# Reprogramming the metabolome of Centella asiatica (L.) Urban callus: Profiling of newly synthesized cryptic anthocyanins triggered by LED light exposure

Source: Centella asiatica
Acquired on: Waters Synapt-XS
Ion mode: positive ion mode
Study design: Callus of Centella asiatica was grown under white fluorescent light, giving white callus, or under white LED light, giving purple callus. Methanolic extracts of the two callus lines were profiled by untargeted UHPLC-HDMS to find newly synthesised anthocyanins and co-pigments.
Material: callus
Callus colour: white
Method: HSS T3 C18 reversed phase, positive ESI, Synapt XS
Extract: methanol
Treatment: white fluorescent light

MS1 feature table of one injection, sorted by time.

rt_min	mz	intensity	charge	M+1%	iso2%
7.72	822.282	5.0e2	-	-	-
7.72	369.144	3.4e2	-	-	-
7.72	536.156	2.8e2	-	-	-
7.73	536.148	3.1e2	-	-	-
7.73	401.180	3.0e2	-	-	-
7.73	637.190	2.8e2	-	-	-
7.73	422.196	2.7e2	-	-	-
7.73	495.256	6.4e2	1	24	-
7.73	438.299	3.4e2	-	-	-
7.74	519.232	2.6e2	-	-	-
7.74	580.189	5.4e2	-	-	-
7.74	723.205	3.8e2	-	-	-
7.74	251.087	2.6e2	-	-	-
7.74	577.238	2.4e2	-	-	-
7.74	171.165	2.4e2	-	-	-
7.75	426.173	7.4e2	1	22	-
7.75	457.216	7.6e2	1	23	-
7.75	679.239	4.9e2	-	-	-
7.75	414.171	3.4e2	-	-	-
7.75	251.090	2.6e2	-	-	-
7.75	231.069	2.5e2	-	-	-
7.75	612.274	2.5e2	-	-	-
7.76	647.249	6.0e2	-	-	-
7.76	317.157	4.7e2	-	-	-
7.76	299.135	4.5e2	-	-	-
7.76	195.119	3.1e2	-	-	-
7.76	290.107	2.5e2	-	-	-
7.76	612.283	2.5e2	-	-	-
7.76	317.163	5.2e2	-	-	-
7.76	573.169	4.0e2	-	-	-
7.76	661.225	4.0e2	-	-	-
7.76	360.218	5.3e2	-	-	-
7.77	580.181	5.5e2	-	-	-
7.77	390.234	5.0e2	1	36	-
7.77	537.231	4.7e2	-	-	-
7.77	195.115	3.4e2	-	-	-
7.77	551.228	3.5e2	-	-	-
7.78	537.224	5.2e2	-	-	-
7.78	488.297	2.8e2	-	-	-
7.78	661.247	2.4e2	-	-	-
